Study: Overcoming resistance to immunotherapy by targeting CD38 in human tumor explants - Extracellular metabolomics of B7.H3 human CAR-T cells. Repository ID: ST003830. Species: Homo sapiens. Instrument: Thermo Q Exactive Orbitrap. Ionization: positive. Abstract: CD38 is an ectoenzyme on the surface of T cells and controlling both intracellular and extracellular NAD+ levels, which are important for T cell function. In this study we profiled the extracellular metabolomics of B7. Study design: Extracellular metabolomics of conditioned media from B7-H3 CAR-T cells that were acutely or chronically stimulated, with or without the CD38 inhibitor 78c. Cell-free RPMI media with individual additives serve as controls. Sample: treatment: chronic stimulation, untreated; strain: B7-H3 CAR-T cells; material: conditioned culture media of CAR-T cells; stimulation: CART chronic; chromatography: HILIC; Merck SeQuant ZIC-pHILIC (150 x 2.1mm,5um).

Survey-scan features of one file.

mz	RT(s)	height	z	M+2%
191.139	747	1.1e6	1	-
128.071	748	2.1e6	-	-
177.087	748	5.0e5	-	-
116.074	748	4.7e5	1	78
70.065	749	2.9e6	1	-
344.185	749	4.8e5	-	-
265.187	749	4.4e5	-	-
315.152	750	1.5e6	1	-
155.079	750	8.3e5	-	-
177.061	752	1.0e6	-	-
144.066	752	8.5e5	-	-
163.108	752	5.9e5	-	-
134.094	752	5.7e5	-	-
116.067	753	5.4e5	-	-
123.055	756	4.9e5	-	-
189.135	757	2.5e6	1	-
128.071	757	2.1e6	-	-
319.077	757	4.5e5	1	-
255.098	757	3.6e5	-	-
156.077	759	2.8e6	-	-
101.071	759	7.2e5	-	-
144.102	767	6.4e5	-	-
289.151	767	5.3e5	-	-
130.086	769	3.0e6	1	-
128.954	769	4.5e5	-	-
251.124	770	4.6e5	-	-
309.129	772	4.1e5	-	-
203.150	775	8.9e5	1	-
309.079	778	5.4e5	-	-
130.050	780	3.1e6	-	-
147.077	780	2.7e6	1	-
309.129	780	1.2e6	-	-
342.140	780	7.8e5	-	-
319.161	785	1.7e6	1	-
229.130	785	4.7e5	-	-
133.105	785	3.7e5	-	-
166.071	786	9.3e5	1	-
132.077	786	6.5e5	-	-
168.139	786	4.2e5	-	-
144.982	789	4.2e5	-	-
104.071	792	1.8e6	-	-
145.061	795	2.1e6	1	-
290.124	795	9.8e5	1	-
248.143	797	5.8e5	-	-
165.088	797	4.8e5	-	-
131.090	798	2.3e6	-	-
325.161	798	1.0e6	1	-
487.214	798	7.1e5	-	-
272.113	799	3.8e5	-	-
118.086	801	3.4e6	-	-
337.172	801	2.5e6	1	-
189.135	801	1.0e6	-	-
714.642	801	4.8e5	-	-
234.077	802	7.6e5	-	-
110.071	802	5.4e5	-	-
246.181	804	3.5e6	1	-
147.104	804	7.9e5	-	-
714.727	804	4.9e5	-	-
130.080	804	4.5e5	-	-
147.106	806	1.5e6	-	-
130.080	806	9.5e5	-	-
147.065	806	7.5e5	-	-
194.085	806	5.9e5	-	-
262.140	806	4.5e5	-	-
779.611	806	3.7e5	-	-
600.284	807	4.2e5	-	-
413.165	807	3.5e5	-	-
714.476	807	3.4e5	-	-
83.060	808	1.8e6	-	-
293.218	808	9.6e5	-	-
315.188	808	6.8e5	-	-
210.109	808	4.6e5	-	-
112.076	809	1.0e6	-	-
207.051	809	4.3e5	-	-
845.373	809	3.8e5	-	-
128.071	811	2.9e6	-	-
148.110	811	2.5e6	-	-
191.103	811	1.3e6	-	-
101.107	811	7.6e5	-	-
582.273	811	6.3e5	-	-
136.100	811	3.7e5	-	-
714.559	811	3.6e5	3	-
855.749	811	3.4e5	-	-
169.095	812	3.0e6	1	-
191.077	812	2.8e6	-	-
263.146	812	6.8e5	-	-
845.439	812	5.2e5	-	-
779.517	813	4.2e5	-	-
137.117	813	3.9e5	-	-
147.077	814	2.4e6	-	-
130.050	814	2.4e6	-	-
309.129	814	1.1e6	-	-
130.106	814	6.1e5	-	-
99.092	814	5.6e5	-	-
104.107	814	5.4e5	-	-
148.060	814	4.4e5	-	-
147.108	815	2.3e6	-	-
146.081	815	1.8e6	-	-
359.164	815	8.9e5	-	-
154.124	815	7.2e5	-	-
131.084	815	6.8e5	-	-
202.180	815	4.9e5	-	-
90.095	815	4.6e5	-	-
147.123	815	3.5e5	-	-
912.732	815	3.4e5	-	-
218.186	815	3.4e5	-	-
130.082	816	1.2e6	-	-
147.121	816	8.7e5	-	-
147.066	816	5.9e5	-	-
130.093	816	5.1e5	-	-
70.065	822	4.8e5	-	-
253.096	826	3.9e5	-	-
175.096	828	4.7e5	-	-
567.306	832	4.4e5	-	-
393.195	833	9.3e5	-	-
387.210	834	6.5e5	-	-
175.141	835	1.2e6	-	-
719.436	836	1.7e6	1	-
175.144	836	1.4e6	-	-
175.099	836	1.1e6	-	-
212.151	836	5.4e5	-	-
73.063	836	5.1e5	-	-
546.328	836	4.9e5	-	-
87.079	836	4.8e5	-	-
74.024	836	4.7e5	-	-
175.180	837	3.1e6	-	-
220.112	837	8.7e5	-	-
175.106	838	2.6e6	-	-
180.075	838	5.2e5	-	-
157.109	840	3.2e6	-	-
893.545	840	7.4e5	-	-
178.127	840	6.9e5	-	-
871.564	841	1.3e6	1	-
372.216	841	7.6e5	-	-
213.075	841	7.2e5	-	-
174.867	841	5.4e5	-	-
697.454	842	3.3e6	1	-
131.129	842	1.2e6	-	-
238.115	842	9.9e5	-	-
115.087	842	9.6e5	-	-
292.198	842	8.2e5	-	-
184.124	842	7.8e5	-	-
735.409	842	4.6e5	-	-
175.182	843	3.6e6	1	-
175.102	843	1.6e6	-	-
175.095	843	1.4e6	-	-
714.474	843	6.9e5	-	-
235.098	843	4.5e5	-	-
969.610	843	3.5e5	-	-
114.103	844	2.6e6	-	-
179.091	844	8.8e5	-	-
114.055	844	6.6e5	-	-
371.201	844	4.5e5	-	-
175.058	845	3.4e6	-	-
112.087	845	2.9e6	-	-
175.146	845	1.9e6	-	-
175.092	845	1.3e6	-	-
175.136	845	1.1e6	-	-
146.093	845	1.1e6	-	-
359.239	845	7.2e5	-	-
114.066	845	3.5e5	-	-
173.104	846	6.3e5	-	-
72.081	846	3.6e5	-	-
175.180	848	2.8e6	-	-
145.109	848	2.8e6	-	-
113.071	848	6.4e5	-	-
129.114	848	6.0e5	-	-
175.155	848	5.5e5	-	-
128.082	848	5.0e5	-	-
545.326	849	1.6e6	-	-
118.086	852	3.4e6	-	-
212.151	852	3.7e5	-	-
175.151	852	3.4e5	-	-
567.307	853	5.0e5	-	-
393.194	855	9.4e5	-	-
175.096	856	7.2e5	-	-
175.092	856	6.6e5	-	-
166.086	856	3.6e5	-	-
83.060	857	2.1e6	1	-
219.083	857	1.4e6	-	-
714.894	857	3.7e5	-	-
415.177	857	3.7e5	-	-
147.113	860	2.8e6	-	-
175.179	861	8.2e5	-	-
175.136	861	3.9e5	-	-
128.071	863	2.9e6	-	-
130.159	863	1.8e6	-	-
89.071	863	4.4e5	-	-
144.113	866	6.0e5	-	-
253.096	867	4.6e5	-	-
190.132	868	4.6e5	-	-
128.071	871	2.7e6	-	-
74.097	873	7.7e5	-	-
116.071	874	2.4e6	-	-
144.982	874	5.9e5	-	-
175.057	877	4.6e5	-	-
124.087	878	7.9e5	-	-
185.092	879	3.7e5	-	-
130.159	880	1.9e6	-	-
104.071	880	1.8e6	-	-
235.093	880	9.6e5	1	-
128.071	881	3.0e6	-	-
130.159	886	2.0e6	-	-
175.127	886	1.0e6	-	-
116.071	887	1.7e6	-	-
110.071	887	5.2e5	-	-
146.081	888	2.0e6	-	-
130.159	896	2.0e6	-	-
128.071	900	2.8e6	-	-
175.128	901	7.3e5	-	-
119.082	910	6.8e5	-	-
202.180	914	6.5e5	-	-
337.172	918	2.0e6	1	-
309.129	919	2.2e6	-	-
342.140	919	1.2e6	-	-
190.108	919	9.9e5	-	-
132.077	919	6.4e5	-	-
148.061	919	4.9e5	-	-
180.087	919	4.1e5	-	-
166.071	919	3.6e5	-	-
149.071	923	3.4e5	-	-
228.196	924	8.6e5	-	-
257.933	925	1.0e6	-	-
168.139	925	6.3e5	-	-
284.197	925	4.8e5	1	-
262.888	927	3.5e5	-	-
133.105	932	4.9e5	-	-
147.113	933	1.1e6	1	-
171.113	943	3.6e6	-	-
114.091	943	2.2e6	-	-
194.118	943	6.0e5	-	-
158.154	943	5.6e5	-	-
109.101	943	5.1e5	-	-
155.107	943	4.4e5	-	-
187.144	943	3.5e5	-	-
172.116	949	3.5e5	-	-
104.071	959	2.5e6	-	-
88.076	959	1.3e6	-	-
120.066	959	5.1e5	-	-
367.182	961	2.0e6	1	-
342.140	978	3.3e6	-	-
130.159	978	2.1e6	-	-
309.129	978	1.9e6	-	-
176.103	983	3.8e5	-	-
151.601	984	2.4e6	2	-
272.113	994	6.2e5	-	-
156.077	996	3.5e6	-	-
163.072	1014	2.0e6	1	-
290.123	1019	3.2e6	1	-
172.133	1019	3.0e6	-	-
239.139	1019	1.8e6	-	-
300.645	1019	1.7e6	2	-
213.099	1019	1.2e6	-	-
292.142	1019	1.2e6	2	-
143.040	1019	1.0e6	-	-
152.047	1019	7.9e5	-	-
194.085	1019	6.0e5	-	-
128.107	1019	4.2e5	-	-
200.201	1019	3.4e5	-	-
241.155	1019	3.4e5	1	-
135.077	1037	6.6e5	-	-
263.146	1041	3.5e6	1	-
526.236	1041	1.4e6	1	-
544.247	1041	9.7e5	1	-
194.115	1042	1.2e6	1	-
144.928	1044	8.2e5	-	-
140.972	1044	6.3e5	-	-
128.946	1045	1.5e6	-	-
180.964	1045	5.2e5	-	-
83.060	1046	9.9e5	-	-
582.273	1047	3.3e6	-	-
250.892	1047	3.6e5	-	-
286.928	1048	3.8e5	-	-
234.077	1049	2.0e6	-	-
212.033	1049	7.7e5	-	-
128.948	1051	3.3e6	-	-
128.992	1051	1.3e6	-	-
583.277	1051	7.9e5	-	-
128.944	1051	6.6e5	-	-
407.189	1051	5.4e5	-	-
274.925	1052	9.3e5	-	-
128.937	1052	5.9e5	-	-
128.914	1053	1.5e6	-	-
274.936	1053	1.3e6	-	-
128.964	1053	8.6e5	-	-
292.876	1053	5.4e5	-	-
297.922	1053	5.3e5	-	-
425.868	1054	1.3e6	-	-
718.833	1054	4.7e5	-	-
128.973	1054	3.4e5	-	-
499.827	1055	2.5e6	-	-
466.841	1055	2.0e6	-	-
605.792	1055	1.2e6	-	-
572.805	1055	9.8e5	-	-
320.904	1056	7.8e5	-	-
169.980	1056	6.1e5	-	-
236.922	1057	3.2e6	-	-
128.961	1057	2.5e6	-	-
833.785	1057	2.1e6	-	-
105.042	1057	1.7e6	-	-
853.794	1057	1.6e6	-	-
274.898	1057	1.3e6	-	-
677.814	1057	1.1e6	1	-
561.829	1057	8.7e5	-	-
572.852	1057	7.0e5	-	-
837.725	1057	5.0e5	-	-
234.821	1057	5.0e5	-	-
75.201	1057	4.1e5	-	-
77.641	1057	3.5e5	-	-
743.760	1057	3.5e5	-	-
655.833	1059	1.3e6	-	-
866.759	1059	1.3e6	-	-
340.860	1059	9.8e5	-	-
699.796	1059	8.8e5	-	-
601.847	1059	8.7e5	-	-
594.805	1059	8.2e5	-	-
678.770	1059	7.7e5	-	-
822.741	1059	5.6e5	-	-
442.901	1059	5.1e5	-	-
332.868	1059	4.0e5	-	-
550.870	1059	3.5e5	-	-
791.794	1060	2.1e6	-	-
802.785	1060	1.7e6	-	-
128.993	1060	1.7e6	-	-
932.704	1060	1.5e6	-	-
541.820	1060	1.5e6	-	-
910.723	1060	1.2e6	-	-
519.839	1060	1.0e6	-	-
128.963	1060	9.5e5	-	-
751.775	1060	8.0e5	-	-
700.768	1060	5.3e5	-	-
698.766	1061	3.8e6	-	-
242.284	1061	3.7e6	-	-
826.740	1061	3.6e6	1	-
276.914	1061	3.1e6	-	-
342.886	1061	2.8e6	-	-
749.802	1061	2.3e6	1	-
464.859	1061	2.1e6	-	-
771.783	1061	1.7e6	-	-
665.820	1061	1.7e6	-	-
707.811	1061	1.7e6	-	-
886.766	1061	1.7e6	-	-
870.703	1061	1.3e6	-	-
603.820	1061	1.2e6	-	-
813.776	1061	1.2e6	-	-
612.838	1061	1.2e6	-	-
990.758	1061	1.2e6	-	-
717.833	1061	1.2e6	-	-
917.767	1061	1.2e6	-	-
593.832	1061	1.2e6	1	-
645.811	1061	1.1e6	-	-
709.784	1061	8.9e5	-	-
583.811	1061	7.0e5	-	-
835.758	1061	6.6e5	-	-
719.303	1061	6.0e5	-	-
317.916	1061	5.9e5	-	-
834.287	1061	5.8e5	-	-
128.968	1061	5.8e5	-	-
128.940	1061	5.8e5	-	-
781.304	1061	5.7e5	-	-
750.304	1061	5.2e5	2	-
815.748	1061	5.0e5	-	-
929.760	1061	4.8e5	-	-
73.196	1061	4.4e5	-	-
70.754	1061	4.0e5	-	-
73.196	1061	3.6e5	-	-
70.753	1061	3.6e5	-	-
811.803	1062	2.1e6	-	-
729.794	1062	1.5e6	-	-
948.766	1062	1.1e6	-	-
739.814	1062	1.0e6	-	-
711.757	1062	9.2e5	-	-
292.921	1062	8.7e5	-	-
888.741	1062	7.8e5	1	-
865.286	1062	6.1e5	-	-
731.753	1062	5.8e5	-	-
697.322	1062	5.3e5	-	-
817.721	1062	4.9e5	-	-
466.857	1062	4.9e5	-	-
700.797	1062	4.8e5	-	-
435.855	1062	4.7e5	-	-
186.957	1062	4.4e5	-	-
442.875	1062	4.4e5	-	-
876.276	1062	4.2e5	-	-
908.746	1062	3.6e5	-	-
687.802	1063	1.7e6	-	-
823.797	1063	1.1e6	1	-
340.903	1063	9.4e5	-	-
885.797	1063	9.1e5	-	-
824.766	1063	8.5e5	-	-
959.756	1063	7.0e5	-	-
812.304	1063	6.9e5	-	-
761.795	1063	6.2e5	-	-
770.313	1063	5.8e5	-	-
655.331	1063	4.7e5	-	-
559.856	1063	4.5e5	-	-
759.321	1063	4.2e5	-	-
792.295	1063	3.8e5	-	-
75.199	1063	3.5e5	-	-
72.757	1063	3.5e5	-	-
